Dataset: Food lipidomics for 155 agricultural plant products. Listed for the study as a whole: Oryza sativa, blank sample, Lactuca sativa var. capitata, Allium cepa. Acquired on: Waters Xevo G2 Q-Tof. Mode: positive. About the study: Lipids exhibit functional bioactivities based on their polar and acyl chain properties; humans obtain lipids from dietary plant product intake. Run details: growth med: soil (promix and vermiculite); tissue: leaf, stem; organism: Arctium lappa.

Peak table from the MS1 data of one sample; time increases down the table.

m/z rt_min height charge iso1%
170.1263 9.11 7.7e2 - -
715.5242 9.11 3.7e2 - -
125.1070 9.11 3.5e2 - -
715.6871 9.11 3.0e2 - -
1376.2954 9.12 5.0e2 - -
738.7077 9.12 3.7e2 - -
691.4842 9.13 6.7e2 - -
929.8211 9.14 6.6e2 - -
872.5862 9.15 6.5e2 - -
1373.2966 9.15 4.1e2 - -
869.8221 9.15 3.8e2 - -
217.1959 9.15 7.9e2 - -
869.8013 9.15 4.0e2 - -
928.8389 9.16 9.0e2 - -
411.3972 9.16 6.2e2 - -
758.5621 9.16 5.9e2 - -
1350.3703 9.16 5.8e2 - -
688.4825 9.16 5.6e2 - -
871.5512 9.16 1.3e3 - -
111.0916 9.16 5.8e2 - -
207.1538 9.16 3.9e2 - -
697.4728 9.16 3.6e2 - -
118.0865 9.16 3.1e2 - -
665.6191 9.17 4.6e2 - -
383.3660 9.17 1.0e3 - -
870.8271 9.17 7.6e2 - -
1351.3713 9.17 7.0e2 1 88
167.0339 9.17 4.2e2 - -
1357.3608 9.17 4.1e2 - -
894.5521 9.17 4.0e2 - -
735.6761 9.17 3.6e2 - -
205.1946 9.17 3.0e2 - -
716.5181 9.17 5.1e2 - -
1354.3807 9.17 4.2e2 - -
1352.4011 9.17 3.9e2 - -
191.1848 9.17 3.7e2 - -
869.7851 9.17 3.7e2 - -
893.5146 9.17 3.1e2 - -
155.1166 9.17 2.9e2 - -
854.7848 9.18 1.1e3 1 70
188.9592 9.18 8.8e2 - -
691.5114 9.18 5.9e2 - -
719.4556 9.18 3.3e2 - -
720.6758 9.18 2.9e2 - -
873.5718 9.18 4.6e2 - -
978.8779 9.18 3.6e2 - -
738.6833 9.18 3.5e2 - -
183.1488 9.18 3.4e2 - -
149.0269 9.19 7.2e2 - -
395.3684 9.19 5.0e2 - -
738.7189 9.19 4.9e2 - -
695.4738 9.19 3.7e2 - -
392.2858 9.19 3.2e2 - -
760.5851 9.19 3.1e2 - -
1357.2456 9.19 2.9e2 - -
383.3701 9.19 1.1e3 - -
855.8098 9.19 6.7e2 1 65
680.6379 9.20 1.3e3 - -
758.5648 9.20 7.3e2 - -
171.1500 9.20 3.1e2 - -
169.1344 9.21 6.9e2 - -
716.5341 9.21 4.1e2 - -
732.6714 9.21 3.4e2 - -
1050.9210 9.21 2.8e2 - -
384.3567 9.21 6.2e2 - -
712.4732 9.21 4.9e2 - -
536.4381 9.21 1.3e3 - -
854.7955 9.21 1.1e3 1 61
383.3645 9.21 9.0e2 - -
680.6294 9.22 1.3e3 - -
147.9317 9.22 1.0e3 - -
1022.9166 9.22 6.3e2 - -
1023.8761 9.22 5.4e2 - -
894.5475 9.22 5.3e2 - -
411.3823 9.22 5.0e2 - -
467.4450 9.22 3.8e2 - -
689.6114 9.22 6.4e2 1 37
852.7717 9.22 5.3e2 - -
395.3744 9.23 4.8e2 - -
1023.9238 9.23 5.9e2 - -
827.6467 9.23 4.5e2 - -
537.4338 9.23 3.4e2 - -
717.4445 9.23 3.4e2 - -
695.4583 9.23 3.2e2 1 69
171.1395 9.24 6.4e2 - -
852.8237 9.24 4.6e2 - -
1022.8908 9.24 6.7e2 1 50
829.7770 9.24 3.8e2 - -
738.7298 9.24 3.1e2 - -
733.6633 9.24 3.0e2 - -
1049.8997 9.24 2.9e2 - -
395.3608 9.25 9.4e2 - -
167.0348 9.25 4.4e2 - -
693.6360 9.25 9.3e2 - -
872.5757 9.25 9.3e2 - -
689.6202 9.25 7.4e2 - -
1371.2632 9.25 5.8e2 1 122
1022.8694 9.25 4.4e2 - -
610.6415 9.25 3.1e2 - -
709.6623 9.25 3.1e2 - -
1051.9335 9.25 3.1e2 - -
279.1623 9.27 3.7e2 - -
692.5180 9.27 3.4e2 - -
677.6302 9.28 9.4e2 - -
575.4977 9.28 6.0e2 - -
992.8423 9.28 4.9e2 1 81
740.6962 9.28 3.5e2 - -
259.2418 9.29 9.1e2 - -
880.8188 9.29 8.7e2 - -
423.3954 9.29 6.9e2 - -
893.5341 9.29 6.5e2 - -
536.4280 9.29 6.0e2 - -
954.8656 9.29 5.1e2 - -
714.5424 9.29 4.3e2 - -
710.4876 9.29 3.2e2 - -
188.9592 9.30 8.7e2 - -
782.5524 9.30 5.3e2 - -
880.7862 9.30 5.0e2 - -
392.2941 9.30 4.4e2 - -
191.1798 9.31 1.2e3 - -
712.4889 9.31 1.2e3 - -
147.9348 9.31 1.2e3 - -
190.9581 9.31 9.1e2 - -
724.6920 9.31 5.8e2 - -
878.8173 9.31 5.7e2 1 73
203.1779 9.31 4.9e2 - -
780.5584 9.31 4.6e2 - -
179.1800 9.31 4.2e2 - -
759.5808 9.31 4.2e2 - -
881.8083 9.31 3.9e2 - -
149.0247 9.32 9.5e2 - -
149.9336 9.32 7.9e2 - -
188.9560 9.32 6.7e2 - -
688.4957 9.32 6.1e2 1 64
271.2405 9.32 6.1e2 - -
1376.3112 9.32 5.8e2 - -
219.2115 9.32 4.8e2 - -
666.6375 9.32 4.3e2 - -
1358.2651 9.32 4.3e2 - -
758.5575 9.33 1.1e3 - -
129.1034 9.33 6.2e2 - -
395.3666 9.33 5.1e2 - -
784.5762 9.33 3.3e2 - -
1373.3044 9.34 1.4e3 - -
723.6740 9.34 1.3e3 - -
177.1646 9.34 8.9e2 - -
665.6232 9.34 8.4e2 - -
666.6148 9.34 5.9e2 - -
285.2551 9.34 4.3e2 - -
279.1557 9.34 3.8e2 - -
137.1348 9.34 3.5e2 - -
245.2289 9.34 3.4e2 - -
816.7467 9.34 3.0e2 - -
921.8534 9.35 1.1e3 1 89
1356.2421 9.35 7.0e2 - -
678.6290 9.35 6.9e2 - -
820.7678 9.35 6.5e2 - -
1357.2159 9.35 5.0e2 - -
513.4765 9.35 3.9e2 - -
923.8875 9.35 3.0e2 - -
399.3821 9.35 2.9e2 - -
205.1937 9.37 9.3e2 - -
921.8804 9.37 7.1e2 - -
713.4924 9.37 5.5e2 - -
183.1482 9.37 4.6e2 - -
1364.2240 9.37 4.4e2 - -
271.2479 9.37 4.1e2 - -
1390.2993 9.37 3.4e2 - -
1343.2361 9.37 3.1e2 - -
1385.2644 9.37 3.0e2 1 127
259.2446 9.38 1.1e3 - -
562.5285 9.38 6.4e2 1 35
1333.2129 9.38 4.9e2 - -
723.6439 9.38 4.3e2 - -
736.6754 9.38 4.1e2 - -
873.5909 9.38 3.7e2 - -
904.8393 9.40 9.4e2 1 71
513.4916 9.40 5.0e2 - -
692.5118 9.40 4.3e2 - -
325.2865 9.40 3.0e2 - -
1399.2804 9.40 2.9e2 - -
1350.2814 9.41 1.2e3 - -
724.6879 9.41 9.8e2 - -
691.4975 9.41 6.0e2 - -
844.7775 9.41 4.2e2 - -
709.6665 9.43 1.1e3 - -
872.5847 9.43 1.0e3 - -
1352.2203 9.43 9.8e2 1 103
723.6897 9.43 9.2e2 - -
1357.2632 9.43 8.3e2 1 50
1333.2698 9.43 6.7e2 - -
736.6660 9.43 5.3e2 - -
673.4762 9.43 4.3e2 - -
1334.2547 9.43 3.8e2 - -
231.2091 9.44 9.5e2 - -
111.0924 9.44 4.2e2 - -
725.6745 9.44 3.7e2 - -
241.2029 9.44 3.2e2 - -
1378.2259 9.44 2.8e2 - -
871.5694 9.44 1.3e3 - -
